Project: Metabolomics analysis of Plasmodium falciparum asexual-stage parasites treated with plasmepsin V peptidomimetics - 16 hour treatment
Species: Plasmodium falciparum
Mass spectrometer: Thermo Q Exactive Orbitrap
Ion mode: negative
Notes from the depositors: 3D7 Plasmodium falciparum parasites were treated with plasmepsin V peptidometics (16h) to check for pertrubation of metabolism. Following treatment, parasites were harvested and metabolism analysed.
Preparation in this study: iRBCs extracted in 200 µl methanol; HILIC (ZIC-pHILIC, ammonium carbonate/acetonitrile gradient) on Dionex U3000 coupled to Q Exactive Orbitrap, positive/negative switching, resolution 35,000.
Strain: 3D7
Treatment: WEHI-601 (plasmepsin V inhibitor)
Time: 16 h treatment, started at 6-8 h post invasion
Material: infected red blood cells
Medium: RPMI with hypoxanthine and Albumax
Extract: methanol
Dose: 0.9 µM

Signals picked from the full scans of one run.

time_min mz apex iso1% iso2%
0.04 730.785 6.8e4 - -
0.09 641.827 7.1e4 - -
0.16 702.791 7.1e4 - -
0.17 758.773 9.3e4 - -
0.22 599.833 7.1e4 - -
0.24 652.815 7.6e4 - -
0.34 420.877 7.5e4 - -
0.35 633.298 7.4e4 - -
0.35 122.958 6.4e4 - -
0.37 792.245 8.4e4 - -
0.37 188.906 5.2e4 - -
0.40 898.212 8.5e4 - -
0.40 783.464 6.4e4 - -
0.42 829.422 5.5e4 - -
0.45 1089.638 7.9e4 - -
0.48 495.841 1.1e5 - -
0.48 100.998 7.2e4 - -
0.48 738.112 7.1e4 - -
0.48 928.718 6.9e4 - -
0.48 811.764 6.5e4 - -
0.50 864.730 8.5e4 - -
0.50 294.869 5.9e4 - -
0.51 1049.987 7.4e4 - -
0.51 504.860 6.1e4 - -
0.51 188.962 5.8e4 - -
0.51 652.789 5.7e4 - -
0.53 822.755 8.6e4 - -
0.55 739.433 5.3e4 - -
0.58 860.050 1.0e5 - -
0.58 112.986 6.8e4 - -
0.58 719.097 6.8e4 - -
0.58 817.400 6.8e4 - -
0.59 548.825 6.9e4 - -
0.59 1037.657 6.4e4 - -
0.59 710.119 5.8e4 - -
0.61 648.119 9.5e4 - -
0.61 652.820 8.5e4 - -
0.63 878.212 7.1e4 58 -
0.63 188.916 5.5e4 - -
0.63 250.036 5.3e4 - -
